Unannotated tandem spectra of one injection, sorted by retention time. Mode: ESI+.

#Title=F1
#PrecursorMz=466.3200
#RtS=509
# m/z  intensità
86.097  1133
128.066  1178
134.896  1311
209.114  933
276.165  1111
285.813  800
312.300  911
318.368  845
324.185  1089
329.677  956
355.260  867
376.343  933
405.352  889
432.860  822
435.334  1133
455.319  1178
459.454  1400
460.213  800
463.196  889
463.795  1311
464.348  800
466.319  9999

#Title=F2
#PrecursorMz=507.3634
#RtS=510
# m/z  intensità
97.102  1286
156.092  1359
171.120  971
183.206  1044
199.054  1165
230.177  1238
270.254  1068
300.895  1165
313.300  1262
336.264  2475
355.324  1019
373.143  971
407.352  1213
429.231  1044
437.191  1554
470.290  1165
481.257  971
499.858  1165
504.985  1262
505.258  1044
505.367  1189
507.364  9999

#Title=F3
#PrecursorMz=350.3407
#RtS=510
# m/z  intensità
111.114  3093
123.141  309
128.096  2113
139.817  1855
149.134  2527
159.145  1804
203.081  1649
210.182  1391
212.201  2010
255.983  1700
280.728  1700
312.321  2474
319.067  1855
320.735  1443
322.344  1649
332.405  1700
348.359  2319
350.341  9999

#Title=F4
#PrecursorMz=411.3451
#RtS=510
# m/z  intensità
111.114  533
114.094  582
133.103  545
135.120  682
240.227  570
241.224  657
242.158  619
245.104  558
253.257  632
305.050  632
309.282  533
318.322  843
342.360  706
348.329  533
358.311  533
366.375  1734
369.220  619
376.317  669
391.297  545
409.330  1053
409.371  806
411.346  9999

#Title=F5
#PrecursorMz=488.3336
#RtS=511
# m/z  intensità
89.056  1279
121.110  1366
133.091  1017
151.071  1366
210.183  1308
233.113  1948
244.202  1366
248.109  1163
253.156  1337
268.961  1454
319.235  930
336.950  1017
340.218  959
385.336  1483
415.328  1105
423.326  901
442.305  959
481.262  930
482.270  1366
485.386  1511
486.363  988
488.331  9999

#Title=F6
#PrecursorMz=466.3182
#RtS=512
# m/z  intensità
135.007  2988
135.118  2413
175.116  2012
177.119  2529
181.133  2529
213.889  1954
221.119  2069
232.158  2184
307.197  2585
332.942  2529
364.284  3217
381.329  1609
405.336  1897
407.321  2126
423.265  2126
423.325  2585
424.296  1781
424.333  1723
463.333  2932
463.363  2585
464.354  1897
466.319  9999

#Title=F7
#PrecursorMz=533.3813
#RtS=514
# m/z  intensità
195.096  2231
197.908  1188
250.180  1102
255.236  1391
275.115  1276
279.151  1362
295.295  1102
298.351  1130
306.117  1160
332.199  1218
373.259  1565
412.321  1362
464.335  1102
465.429  1246
491.362  1130
500.290  1218
522.362  1391
530.306  1218
531.368  2029
531.433  1188
531.843  1883
533.378  9999

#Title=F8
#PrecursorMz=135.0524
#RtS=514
# m/z  intensità
86.670  1177
120.072  3361
135.055  9999

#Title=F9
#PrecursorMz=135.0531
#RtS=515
# m/z  intensità
85.888  5834
95.937  1250
121.081  9999
135.053  8124

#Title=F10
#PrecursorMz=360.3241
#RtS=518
# m/z  intensità
158.960  6767
193.111  4460
219.172  2614
226.038  5537
226.952  7846
228.088  6923
250.080  6767
291.877  7231
358.236  6000
360.329  9999

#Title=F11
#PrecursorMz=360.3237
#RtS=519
# m/z  intensità
90.978  1267
98.108  1350
105.956  1350
121.103  1212
147.120  1322
158.966  1736
174.987  881
175.008  386
175.219  468
201.130  1350
217.195  1212
226.953  2837
231.844  799
268.290  551
270.248  413
302.959  165
355.384  854
358.360  1295
360.326  9999

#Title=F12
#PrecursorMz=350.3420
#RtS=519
# m/z  intensità
179.068  2549
184.166  2026
209.206  2680
244.992  980
246.230  3725
254.236  2221
282.093  2091
293.153  3398
303.174  1307
309.202  2157
311.072  2157
321.311  3005
350.339  9999

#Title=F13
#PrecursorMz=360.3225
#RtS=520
# m/z  intensità
90.979  2079
139.152  1765
143.086  2040
156.985  1333
158.965  1294
226.953  3059
252.232  588
293.125  1137
338.221  980
343.211  666
345.185  902
360.324  9999

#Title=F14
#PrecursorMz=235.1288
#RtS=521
# m/z  intensità
76.876  3554
193.111  2561
233.272  2561
235.128  9999

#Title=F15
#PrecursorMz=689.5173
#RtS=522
# m/z  intensità
158.133  419
226.953  664
257.181  482
335.218  419
339.195  546
415.250  419
477.342  437
619.362  482
619.414  555
625.345  528
642.390  428
657.918  437
673.198  528
677.638  491
685.848  482
686.478  664
687.111  473
687.502  1246
687.668  610
687.829  537
688.006  428
689.516  9999

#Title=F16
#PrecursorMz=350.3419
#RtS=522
# m/z  intensità
91.026  868
97.099  2231
111.119  1817
158.965  1033
173.813  1611
184.165  1240
207.209  1363
216.931  2148
219.210  2025
240.233  1570
307.294  1116
321.309  1488
321.359  2107
324.225  1777
347.802  1446
348.656  909
350.343  9999

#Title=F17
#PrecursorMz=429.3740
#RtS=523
# m/z  intensità
135.121  804
157.073  857
158.961  1053
159.118  1250
171.119  804
175.111  1554
177.128  1018
213.015  804
226.949  2464
226.989  857
229.156  893
230.175  839
232.932  911
271.207  804
319.306  804
363.279  875
394.355  928
412.358  857
413.383  911
426.369  875
427.297  1071
429.370  9999

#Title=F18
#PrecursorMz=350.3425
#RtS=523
# m/z  intensità
109.099  2353
149.132  2118
158.109  3235
174.793  3059
197.056  1941
217.084  1999
224.150  353
261.988  353
265.036  353
278.255  1177
322.312  2412
350.345  9999

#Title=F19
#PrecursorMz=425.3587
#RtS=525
# m/z  intensità
95.090  775
123.125  889
153.127  646
159.108  695
161.124  759
163.158  662
166.983  630
181.128  646
219.155  921
220.940  889
230.226  711
240.919  582
263.113  565
292.959  565
319.295  759
324.329  824
383.944  872
385.188  679
407.331  662
409.444  679
423.405  662
425.359  9999

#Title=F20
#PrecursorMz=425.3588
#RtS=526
# m/z  intensità
98.112  453
125.944  207
184.887  440
197.120  466
201.119  855
212.244  596
250.124  622
255.160  479
255.224  609
265.204  492
311.226  596
319.299  505
324.341  635
338.339  751
355.339  311
377.320  492
385.180  531
411.353  376
420.667  388
423.192  311
423.316  453
425.361  9999

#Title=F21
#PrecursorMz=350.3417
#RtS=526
# m/z  intensità
113.060  1926
144.835  1238
154.125  734
187.106  1514
226.224  1697
226.963  2018
238.213  1651
239.021  2156
241.113  2110
303.001  1560
311.819  780
321.321  1743
322.320  1514
331.203  2156
346.757  2661
348.330  1284
350.342  9999

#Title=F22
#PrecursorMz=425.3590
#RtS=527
# m/z  intensità
137.130  892
157.105  851
175.113  954
184.122  788
237.109  602
265.259  622
272.206  726
309.152  747
324.347  809
327.017  747
343.306  747
343.347  747
359.309  664
385.351  1100
393.357  851
403.105  747
411.336  685
423.166  788
423.323  1473
423.389  996
423.739  934
425.359  9999

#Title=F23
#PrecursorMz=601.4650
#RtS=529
# m/z  intensità
80.953  724
161.015  540
220.978  568
272.197  654
280.259  654
309.275  625
338.357  710
355.223  724
391.325  540
465.228  668
465.382  554
477.338  611
511.996  611
521.222  540
534.410  781
535.437  611
580.535  1265
598.894  625
599.448  2173
599.531  540
599.863  654
601.462  9999

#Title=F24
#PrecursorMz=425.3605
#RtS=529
# m/z  intensità
95.051  570
203.183  660
211.207  891
226.960  873
253.067  695
287.983  588
303.059  767
315.122  856
315.182  713
324.322  517
352.286  820
354.878  695
357.272  713
362.930  660
411.175  660
411.312  499
411.349  713
422.345  660
423.320  1141
423.335  1230
423.371  606
425.362  9999

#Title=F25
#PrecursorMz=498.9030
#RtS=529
# m/z  intensità
90.980  6078
122.854  1830
158.964  8432
161.015  2876
162.173  3398
184.881  2353
195.028  2418
215.133  4443
226.950  9999
331.688  2091
333.266  2353
362.927  6142
363.085  1699
364.876  1896
364.941  2484
388.846  1830
399.977  1896
429.301  1960
440.270  2091
482.344  2287
496.402  2549
497.367  5034

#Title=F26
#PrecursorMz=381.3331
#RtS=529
# m/z  intensità
97.065  4221
114.090  3037
130.121  3332
135.118  2666
147.934  3037
149.134  4443
156.137  2519
158.962  3186
167.145  2370
209.192  2888
227.269  3037
240.227  2666
243.941  2964
282.283  2666
296.047  3037
303.310  3703
313.250  3408
321.302  2666
338.341  9999
379.301  2519
379.335  2593
381.329  9853

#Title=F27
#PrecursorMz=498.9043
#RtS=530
# m/z  intensità
116.120  3332
158.964  3518
158.985  8241
215.142  2871
220.993  3518
226.952  9999
227.015  3796
227.950  1944
252.875  1759
294.937  4167
319.221  1482
320.865  2314
347.262  2500
362.921  6664
363.928  4907
375.276  3889
429.294  2221
433.333  4443
433.921  2964
496.340  3703
496.412  3703
497.369  4167

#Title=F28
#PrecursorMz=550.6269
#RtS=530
# m/z  intensità
135.047  1625
233.227  2084
249.122  2500
276.939  1750
280.269  1999
295.155  1542
295.196  2084
296.335  2458
298.342  4665
299.359  3083
313.279  1583
340.288  1792
353.236  1792
357.171  1750
381.303  1666
507.389  1916
542.884  1583
544.907  1500
547.387  2458
547.419  1625
548.404  1875
550.627  9999

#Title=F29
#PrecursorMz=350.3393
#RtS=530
# m/z  intensità
95.082  1077
123.117  2461
158.968  1794
161.086  1128
161.137  1897
170.790  615
189.163  1897
226.946  564
238.222  2563
256.035  1282
326.339  1846
333.219  2358
348.293  1846
350.343  9999

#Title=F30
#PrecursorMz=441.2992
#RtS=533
# m/z  intensità
87.048  2203
97.106  1678
114.060  1678
149.132  1504
159.063  1783
226.954  1433
248.845  1468
306.894  1363
311.310  1014
314.050  1399
315.182  1399
321.117  1224
321.873  1678
422.373  1258
423.330  1468
427.182  1538
435.937  1399
438.290  1258
438.961  1573
439.278  1049
439.336  1643
441.299  9999

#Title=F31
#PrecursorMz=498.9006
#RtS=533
# m/z  intensità
90.980  4211
141.106  2324
158.963  3464
208.953  2280
226.949  9999
227.971  2851
230.927  1798
243.938  1842
260.127  2062
287.193  1666
294.945  1710
362.931  2324
367.346  2412
402.259  1666
402.303  1316
429.392  2192
430.345  1316
456.853  1448
495.954  1404
496.317  4255
496.512  2368
497.322  2500

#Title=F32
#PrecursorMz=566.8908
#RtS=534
# m/z  intensità
107.089  2041
133.101  2347
158.962  3571
160.970  2245
162.942  2551
181.112  2296
214.151  2245
226.958  7089
245.226  2092
262.184  3061
287.183  2193
298.221  2805
311.226  2347
362.923  9999
382.200  2092
430.832  2654
430.923  4082
498.902  2347
549.535  2397
561.112  3164
564.481  2551
565.086  2551

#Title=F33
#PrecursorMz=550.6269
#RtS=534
# m/z  intensità
142.939  2595
148.155  1124
193.117  709
239.125  1124
261.020  761
280.262  727
298.269  779
314.280  831
314.311  709
378.221  761
381.325  900
441.290  813
450.276  1194
503.303  744
511.286  1972
512.289  831
513.288  709
516.849  813
529.286  1038
547.463  796
548.411  1557
550.629  9999

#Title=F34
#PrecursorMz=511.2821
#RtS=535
# m/z  intensità
90.975  1265
122.103  1180
131.107  1293
142.124  1152
142.938  9999
179.891  1124
184.130  1011
226.954  1180
228.963  1124
233.178  1011
242.936  1265
250.250  983
285.245  1405
306.885  1124
370.800  1039
442.297  983
443.301  1208
452.342  955
469.360  1067
472.396  1658
508.344  955
508.389  1433

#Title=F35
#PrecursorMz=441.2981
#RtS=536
# m/z  intensità
77.084  1213
132.986  1455
157.135  1051
226.951  1132
254.315  970
260.259  809
312.019  350
315.160  1482
328.159  1024
345.185  970
350.340  1455
368.903  916
377.339  1778
399.324  1105
403.357  889
418.857  701
424.973  809
425.428  1186
439.286  944
439.407  970
439.453  674
441.294  9999

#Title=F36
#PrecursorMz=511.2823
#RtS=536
# m/z  intensità
84.918  1362
120.904  1595
142.903  1556
142.939  9999
144.934  1284
158.967  2140
160.952  1828
257.140  1867
327.395  1323
396.401  1439
417.324  1907
427.243  1284
441.305  2296
442.294  2607
442.405  1556
443.303  1556
476.331  1634
491.371  1712
508.384  1284
509.348  1401
509.386  1673
511.283  4707

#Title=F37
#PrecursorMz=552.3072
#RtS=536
# m/z  intensità
121.103  1142
131.025  964
142.893  1083
142.938  3996
143.107  807
144.936  925
183.098  886
209.111  866
217.078  866
226.945  1023
280.152  866
296.338  886
298.344  2165
313.236  846
441.290  1279
441.329  1023
448.850  906
481.323  1437
511.285  4074
517.338  846
550.628  9999
550.699  866

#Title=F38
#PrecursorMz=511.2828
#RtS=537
# m/z  intensità
142.939  9999
143.936  1233
144.940  1041
155.104  1096
175.034  1479
197.966  1315
201.107  1534
226.948  1014
242.926  1069
306.211  1123
311.920  1205
375.718  1069
403.312  1014
441.293  1014
443.329  1014
462.327  1069
468.368  1096
508.428  1014
508.854  1726
509.338  986
509.433  1205
511.287  1671

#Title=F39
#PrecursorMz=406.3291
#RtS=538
# m/z  intensità
123.094  407
139.149  493
155.067  396
163.150  578
172.084  514
201.985  385
318.052  460
338.360  482
352.405  364
360.326  2302
361.324  514
362.327  407
363.369  557
364.207  439
367.273  546
367.361  589
372.279  514
381.873  771
390.263  385
404.267  471
404.315  493
406.327  9999

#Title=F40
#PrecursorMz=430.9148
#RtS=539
# m/z  intensità
90.977  2973
140.905  2358
158.964  3794
191.013  615
226.065  1230
226.951  9999
227.995  3025
228.951  1333
235.128  1743
294.929  2409
311.290  2307
362.914  1897
365.096  1333
373.178  1384
382.335  1640
383.300  1230
387.306  1794
388.349  1692
410.469  1794
411.348  1589
425.296  2051
429.321  2512

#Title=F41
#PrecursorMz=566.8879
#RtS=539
# m/z  intensità
139.051  2856
158.912  2558
158.962  5595
178.985  2619
216.925  2619
226.125  2798
226.950  9999
264.275  2262
272.095  3274
277.187  2440
294.937  2500
298.922  2678
308.236  2739
315.298  3095
362.928  6069
380.316  2798
423.313  2976
430.916  3215
498.898  2262
507.393  2558
522.449  3034
530.342  2202

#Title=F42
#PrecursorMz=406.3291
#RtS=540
# m/z  intensità
83.086  474
150.854  716
159.967  507
184.889  397
199.144  441
219.779  584
240.231  452
254.963  452
278.348  375
305.210  485
308.156  463
320.889  629
327.021  386
335.357  419
347.161  397
358.307  529
360.323  1676
361.329  749
363.210  386
381.244  463
404.316  397
406.329  9999

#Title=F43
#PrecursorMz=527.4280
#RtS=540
# m/z  intensità
139.150  1010
158.968  565
168.890  654
191.184  684
199.172  906
214.160  684
252.862  550
254.871  728
257.248  624
275.151  669
283.200  684
289.128  594
320.861  787
345.074  609
400.263  684
457.304  684
473.431  594
483.391  773
494.369  684
524.856  743
525.422  639
527.426  9999

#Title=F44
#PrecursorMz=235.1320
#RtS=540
# m/z  intensità
194.520  1612
235.135  9999

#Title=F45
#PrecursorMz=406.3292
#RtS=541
# m/z  intensità
133.087  322
173.001  306
232.295  479
236.142  314
251.179  463
269.960  353
270.761  361
270.981  337
272.981  243
321.167  432
349.351  228
360.323  1680
360.367  400
361.166  384
361.332  1036
362.331  275
373.263  322
401.338  479
403.396  251
404.308  447
404.392  290
406.331  9999

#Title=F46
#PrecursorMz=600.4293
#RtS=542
# m/z  intensità
81.028  4680
115.111  4787
157.989  4575
173.153  9999
214.166  6596
243.171  5107
272.193  5639
273.175  4892
295.230  4575
299.259  4467
388.281  4787
429.278  4575
445.368  5214
465.343  5532
490.270  5317
557.311  6064
563.385  4892
583.867  5849
593.154  5000
597.457  4680
597.891  4892
598.422  4680

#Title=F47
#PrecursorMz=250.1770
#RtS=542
# m/z  intensità
184.887  1963
250.177  9999

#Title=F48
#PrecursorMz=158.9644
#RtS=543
# m/z  intensità
88.098  1647
90.976  9999
102.025  562
125.022  1727

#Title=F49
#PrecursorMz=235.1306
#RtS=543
# m/z  intensità
212.745  752
214.760  1372
235.132  9999

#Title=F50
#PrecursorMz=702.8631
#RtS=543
# m/z  intensità
158.963  3332
226.949  9999
230.941  2173
255.233  1985
294.935  2059
301.866  2359
317.212  2173
331.217  1985
409.294  2546
430.923  5019
469.312  2097
498.895  2771
653.960  2209
665.203  2097
675.807  2585
677.426  2097
678.451  2658
686.677  2209
694.024  2658
699.960  2173
700.005  2209
700.839  3557

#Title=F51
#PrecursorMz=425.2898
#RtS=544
# m/z  intensità
90.975  2146
219.213  1675
249.181  1675
267.135  1937
288.932  1204
307.814  1727
358.763  1047
359.049  2461
376.305  1885
377.324  1361
384.189  1780
384.291  3454
422.341  2722
423.196  1727
423.322  2356
425.287  9999

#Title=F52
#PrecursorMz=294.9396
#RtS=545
# m/z  intensità
90.977  6152
156.990  2949
158.962  9999
159.962  1538
161.018  3398
179.081  2307
224.972  2372
226.953  4423
226.997  833
227.024  2051
293.174  2885
293.218  2885

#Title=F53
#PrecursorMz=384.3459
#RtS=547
# m/z  intensità
97.100  1568
98.108  1340
109.105  1601
114.088  1242
149.134  1274
153.125  1568
167.140  1111
200.223  1699
223.204  1307
226.218  1471
237.256  1503
251.280  2026
297.329  1111
303.304  2287
304.304  1438
318.237  1209
321.314  2353
338.342  9999
339.347  1568
340.337  2973
366.379  1013
382.297  1177

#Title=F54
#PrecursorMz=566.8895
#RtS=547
# m/z  intensità
90.975  2392
158.965  3874
158.990  2153
184.884  1817
226.951  9999
227.953  1914
277.208  1961
282.307  2392
292.949  2583
294.292  1722
294.949  2583
362.926  4736
362.957  2488
430.258  2488
430.906  6269
457.322  1675
467.328  2392
480.303  2248
498.309  1675
529.204  2871
563.382  2057
564.447  1770

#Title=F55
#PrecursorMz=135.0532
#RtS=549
# m/z  intensità
106.080  2600
121.087  2500
135.055  9999

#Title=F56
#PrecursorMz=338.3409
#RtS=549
# m/z  intensità
86.071  5156
111.124  5463
121.100  4846
135.118  5463
173.129  4638
184.168  4741
200.203  2062
200.913  4433
227.215  3918
233.263  3298
251.743  2990
255.258  2885
270.971  4638
273.254  3093
296.133  4536
299.060  4021
305.161  619
316.002  2578
321.313  3401
338.346  9999

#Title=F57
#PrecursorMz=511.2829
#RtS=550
# m/z  intensità
133.091  1114
142.939  9999
144.950  1385
158.965  1626
160.950  1024
183.982  1024
226.952  1235
243.950  1144
262.133  1084
273.139  1114
273.171  1476
311.008  1144
316.165  1385
372.257  1114
435.995  1175
441.310  1295
443.313  1326
443.938  1566
464.246  1355
508.447  1054
509.357  2350
511.280  2198

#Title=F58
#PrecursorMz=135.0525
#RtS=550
# m/z  intensità
107.060  9740
107.862  5639
108.089  9999
135.055  8974

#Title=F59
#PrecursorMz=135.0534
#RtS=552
# m/z  intensità
80.651  1305
95.422  1848
117.961  1631
119.059  3152
135.055  9999

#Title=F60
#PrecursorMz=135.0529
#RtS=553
# m/z  intensità
91.055  5888
115.970  6025
117.019  5478
135.054  9999

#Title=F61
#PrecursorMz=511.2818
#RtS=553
# m/z  intensità
90.973  1553
95.084  1689
106.949  2009
107.087  1553
109.105  2237
123.117  2693
142.938  9999
144.936  1644
156.986  2556
158.967  2101
226.956  1963
243.929  1918
301.210  1826
327.155  1963
330.194  1506
361.186  1689
399.218  1553
464.362  1553
475.399  1644
500.229  1461
508.404  1598
509.258  2466

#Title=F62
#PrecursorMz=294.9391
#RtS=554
# m/z  intensità
90.976  1496
158.885  590
158.964  3308
172.029  1929
226.952  9999
229.078  866
293.128  1771

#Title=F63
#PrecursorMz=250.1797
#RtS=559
# m/z  intensità
222.912  3305
237.152  4296
239.030  2893
250.180  9999

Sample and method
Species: Homo sapiens
Acquired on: maXis
Method: C18 reverse phase, ESI positive, maXis
Clinical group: healthy
Extract: ethanol-water (1:1)
Material: hand skin swab
Title: Trace detection of skin molecules on objects Volunteers 1-11 MS/MS Data
